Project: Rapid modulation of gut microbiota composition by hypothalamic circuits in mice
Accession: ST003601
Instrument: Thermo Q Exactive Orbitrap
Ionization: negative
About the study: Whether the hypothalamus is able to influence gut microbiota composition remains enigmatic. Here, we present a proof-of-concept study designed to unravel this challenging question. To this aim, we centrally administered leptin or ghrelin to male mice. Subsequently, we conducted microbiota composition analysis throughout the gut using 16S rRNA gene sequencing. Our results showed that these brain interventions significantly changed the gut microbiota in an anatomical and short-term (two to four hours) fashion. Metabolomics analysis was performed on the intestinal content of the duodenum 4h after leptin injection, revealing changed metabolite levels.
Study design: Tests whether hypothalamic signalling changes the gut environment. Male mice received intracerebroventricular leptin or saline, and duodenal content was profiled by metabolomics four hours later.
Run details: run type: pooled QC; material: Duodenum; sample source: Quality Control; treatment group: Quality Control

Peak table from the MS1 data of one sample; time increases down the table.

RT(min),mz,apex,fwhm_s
4.72,239.0774,3.6e5,19
4.72,83.0255,2.9e5,56
4.72,113.0258,2.6e5,16
4.72,71.0139,2.4e5,33
4.72,276.9886,2.0e5,16
4.72,134.8959,1.3e5,26
4.72,347.1351,1.1e5,20
4.72,101.0254,1.1e5,26
4.72,243.9924,8.9e4,29
4.72,100.0049,8.6e4,49
4.72,118.9054,7.3e4,49
4.72,204.0886,6.4e4,16
4.72,183.0567,6.4e4,42
4.72,156.0061,6.3e4,33
4.72,499.2731,5.9e4,36
4.72,240.0646,5.9e4,13
4.72,63.9925,4.9e4,59
4.72,117.0571,4.7e4,46
4.72,110.9770,4.7e4,69
4.72,318.9634,4.2e4,39
4.72,251.0409,3.9e4,49
4.72,154.0270,3.9e4,46
4.77,291.0833,4.0e5,16
4.77,245.0778,1.4e5,13
4.77,163.0623,1.4e5,23
4.77,84.0096,8.9e4,52
4.77,125.0005,5.0e4,46
4.77,310.9320,4.9e4,62
4.77,153.0205,4.8e4,13
4.77,164.0478,4.4e4,56
4.77,125.0733,3.9e4,16
4.77,107.9951,3.5e4,46
4.77,91.0186,3.1e4,72
4.77,123.0213,2.7e4,26
4.83,250.0680,5.9e5,16
4.83,281.0544,3.9e5,13
4.83,570.3108,3.5e5,29
4.83,223.0497,2.7e5,16
4.83,308.0732,1.3e5,16
4.83,332.1465,1.2e5,16
